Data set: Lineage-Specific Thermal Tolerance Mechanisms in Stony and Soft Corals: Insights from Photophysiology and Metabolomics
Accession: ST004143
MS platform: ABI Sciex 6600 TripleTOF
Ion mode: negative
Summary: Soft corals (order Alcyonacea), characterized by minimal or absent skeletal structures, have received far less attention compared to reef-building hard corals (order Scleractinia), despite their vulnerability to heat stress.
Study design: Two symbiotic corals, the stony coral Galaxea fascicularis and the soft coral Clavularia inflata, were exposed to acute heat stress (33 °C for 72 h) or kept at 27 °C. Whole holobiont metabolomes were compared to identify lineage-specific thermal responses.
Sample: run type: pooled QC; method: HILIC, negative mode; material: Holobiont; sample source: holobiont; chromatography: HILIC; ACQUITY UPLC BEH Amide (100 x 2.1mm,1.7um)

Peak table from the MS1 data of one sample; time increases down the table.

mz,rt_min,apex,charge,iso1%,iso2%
286.989,0.75,1.9e4,-,-,-
125.024,0.75,1.8e4,-,-,-
185.045,0.75,1.8e4,-,-,-
407.294,0.75,1.7e4,-,-,-
188.082,0.75,1.6e4,-,-,-
592.221,0.75,1.6e4,-,-,-
524.275,0.75,1.5e4,-,-,-
193.061,0.75,1.4e4,-,-,-
810.523,0.75,1.3e4,-,-,-
147.019,0.75,1.2e4,-,-,-
461.130,0.75,8.0e3,-,-,-
168.065,0.75,7.3e3,-,-,-
383.292,0.75,7.1e3,-,-,-
295.042,0.75,7.1e3,-,-,-
426.114,0.75,7.1e3,-,-,-
179.041,0.75,6.2e3,-,-,-
188.056,0.75,6.0e3,-,-,-
410.118,0.75,5.9e3,-,-,-
489.153,0.75,5.3e3,-,-,-
395.116,0.75,4.9e3,-,-,-
148.039,0.75,4.1e3,-,-,-
520.324,0.76,3.9e4,1,31,-
245.056,0.76,3.5e4,-,-,-
417.110,0.76,3.0e4,-,-,-
502.315,0.76,2.8e4,1,39,-
201.066,0.76,2.1e4,-,-,-
444.122,0.76,1.7e4,-,-,-
174.060,0.76,1.7e4,-,-,-
453.148,0.76,1.7e4,-,-,-
233.041,0.76,1.5e4,1,25,-
263.066,0.76,1.3e4,-,-,-
291.161,0.76,1.3e4,-,-,-
422.254,0.76,1.3e4,-,-,-
474.134,0.76,1.2e4,-,-,-
241.001,0.76,1.2e4,-,-,-
193.097,0.76,1.1e4,-,-,-
220.108,0.76,1.1e4,-,-,-
114.935,0.76,9.8e3,-,-,-
659.474,0.76,9.7e3,-,-,-
280.997,0.76,9.7e3,-,-,-
175.023,0.76,9.4e3,-,-,-
258.056,0.76,9.1e3,-,-,-
419.109,0.76,8.2e3,-,-,-
121.028,0.76,7.1e3,-,-,-
355.263,0.76,6.7e3,-,-,-
312.082,0.76,5.7e3,-,-,-
200.057,0.76,4.1e3,-,-,-
343.157,0.77,3.7e4,1,15,-
116.928,0.77,3.3e4,-,-,-
113.024,0.77,2.4e4,-,-,-
255.063,0.77,2.0e4,-,-,-
304.058,0.77,1.9e4,-,-,-
630.438,0.77,1.6e4,1,33,-
330.216,0.77,1.6e4,-,-,-
208.021,0.77,1.3e4,-,-,-
337.309,0.77,1.1e4,-,-,-
357.278,0.77,1.1e4,-,-,-
165.029,0.77,1.1e4,-,-,-
335.291,0.77,9.9e3,-,-,-
216.055,0.77,9.9e3,-,-,-
332.086,0.77,9.3e3,-,-,-
99.925,0.77,8.8e3,-,-,-
136.040,0.77,5.1e3,-,-,-
463.298,0.77,4.5e3,-,-,-
311.293,0.78,3.6e4,-,-,-
226.028,0.78,3.6e4,-,-,-
201.039,0.78,3.5e4,-,-,-
604.422,0.78,3.2e4,-,-,-
400.124,0.78,3.1e4,-,-,-
312.001,0.78,2.9e4,-,-,-
289.081,0.78,2.8e4,-,-,-
275.073,0.78,2.6e4,-,-,-
195.039,0.78,2.1e4,-,-,-
154.051,0.78,1.5e4,-,-,-
290.086,0.78,1.4e4,-,-,-
320.088,0.78,1.1e4,-,-,-
257.061,0.78,1.1e4,-,-,-
256.996,0.78,1.1e4,-,-,-
181.050,0.78,1.0e4,-,-,-
306.057,0.78,9.3e3,-,-,-
187.060,0.78,8.5e3,-,-,-
227.066,0.78,8.3e3,-,-,-
355.072,0.78,7.9e3,-,-,-
173.044,0.78,7.6e3,-,-,-
472.266,0.78,6.2e3,-,-,-
261.087,0.78,5.0e3,-,-,-
122.024,0.78,3.9e3,-,-,-
302.272,0.79,3.3e4,-,-,-
293.247,0.79,2.2e4,-,-,-
363.048,0.79,1.9e4,-,-,-
293.113,0.79,1.9e4,-,-,-
129.019,0.79,1.8e4,-,-,-
463.052,0.79,1.5e4,-,-,-
248.139,0.79,1.2e4,-,-,-
195.076,0.79,1.0e4,-,-,-
276.125,0.79,9.1e3,-,-,-
490.279,0.79,8.6e3,-,-,-
112.003,0.79,8.5e3,-,-,-
440.243,0.79,7.8e3,-,-,-
449.084,0.79,6.2e3,-,-,-
229.037,0.79,4.9e3,-,-,-
239.066,0.81,3.7e4,-,-,-
171.041,0.81,3.7e4,-,-,-
258.230,0.81,3.1e4,-,-,-
267.232,0.81,2.5e4,-,-,-
142.050,0.81,1.7e4,-,-,-
640.330,0.81,1.4e4,-,-,-
461.054,0.81,1.3e4,-,-,-
300.264,0.81,1.2e4,-,-,-
505.078,0.81,1.0e4,-,-,-
296.076,0.82,3.2e4,1,13,-
267.098,0.82,2.5e4,-,-,-
390.028,0.82,1.7e4,-,-,-
350.005,0.82,1.6e4,-,-,-
348.006,0.82,1.5e4,-,-,-
449.036,0.82,1.0e4,-,-,-
507.078,0.82,9.8e3,-,-,-
581.206,0.82,9.8e3,-,-,-
406.261,0.83,3.8e4,1,25,-
477.040,0.83,3.3e4,-,-,-
207.113,0.83,2.1e4,-,-,-
475.033,0.83,2.1e4,-,-,-
161.072,0.83,1.8e4,-,-,-
444.038,0.83,1.7e4,-,-,-
447.038,0.83,1.2e4,-,-,-
330.107,0.83,1.0e4,-,-,-
462.294,0.83,8.6e3,-,-,-
185.011,0.83,8.4e3,-,-,-
278.078,0.83,8.2e3,-,-,-
228.079,0.83,6.0e3,-,-,-
395.109,0.83,4.9e3,-,-,-
260.050,0.84,9.2e3,-,-,-
373.102,0.84,7.7e3,-,-,-
332.159,0.84,5.0e3,-,-,-
467.174,0.84,4.7e3,-,-,-
273.083,0.84,4.4e3,-,-,-
248.186,0.84,3.9e3,-,-,-
184.023,0.84,3.6e3,-,-,-
855.446,0.85,4.3e4,-,-,-
807.461,0.85,4.1e4,1,26,-
574.211,0.85,3.5e4,-,-,-
655.442,0.85,2.7e4,1,39,-
767.472,0.85,2.7e4,-,-,-
769.486,0.85,2.6e4,-,-,-
349.236,0.85,2.3e4,-,-,-
833.472,0.85,2.3e4,1,47,34
793.489,0.85,2.1e4,-,-,-
590.203,0.85,1.8e4,-,-,-
511.288,0.85,1.7e4,-,-,-
446.037,0.85,1.5e4,-,-,-
371.060,0.85,1.3e4,-,-,-
373.058,0.85,1.2e4,-,-,-
312.082,0.85,1.2e4,-,-,-
537.303,0.85,9.7e3,-,-,-
261.122,0.85,6.8e3,-,-,-
416.245,0.85,5.3e3,-,-,-
214.033,0.85,5.0e3,-,-,-
539.010,0.85,4.8e3,-,-,-
79.361,0.85,3.8e3,-,-,-
328.103,0.85,3.5e3,-,-,-
823.393,0.86,3.9e4,-,-,-
273.184,0.86,3.5e4,-,-,-
627.410,0.86,2.5e4,1,38,-
338.053,0.86,1.8e4,-,-,-
338.005,0.86,1.6e4,-,-,-
336.007,0.86,1.5e4,-,-,-
445.175,0.86,1.4e4,-,-,-
390.153,0.86,1.4e4,-,-,-
343.048,0.86,1.2e4,-,-,-
197.057,0.86,1.2e4,-,-,-
794.466,0.86,1.0e4,-,-,-
547.224,0.86,1.0e4,-,-,-
206.989,0.86,8.2e3,-,-,-
886.490,0.86,7.2e3,-,-,-
515.126,0.86,6.8e3,-,-,-
464.165,0.86,5.7e3,-,-,-
245.762,0.86,4.5e3,-,-,-
905.598,0.87,1.8e4,-,-,-
344.087,0.87,1.3e4,-,-,-
443.176,0.87,1.3e4,-,-,-
366.192,0.87,9.4e3,-,-,-
872.511,0.87,8.6e3,-,-,-
903.580,0.87,8.4e3,-,-,-
232.046,0.87,7.0e3,-,-,-
241.767,0.87,5.7e3,-,-,-
293.210,0.87,5.2e3,-,-,-
124.004,0.87,3.8e3,-,-,-
306.687,0.87,3.4e3,-,-,-
308.686,0.87,2.9e3,-,-,-
877.562,0.88,3.9e4,1,52,18
456.074,0.88,2.8e4,1,35,109
778.537,0.88,9.1e3,-,-,-
433.007,0.88,7.6e3,-,-,-
478.049,0.88,5.9e3,-,-,-
297.222,0.88,5.0e3,-,-,-
907.612,0.88,4.2e3,-,-,-
78.675,0.88,4.2e3,-,-,-
419.047,0.88,3.7e3,-,-,-
376.215,0.88,3.5e3,-,-,-
81.364,0.88,3.3e3,-,-,-
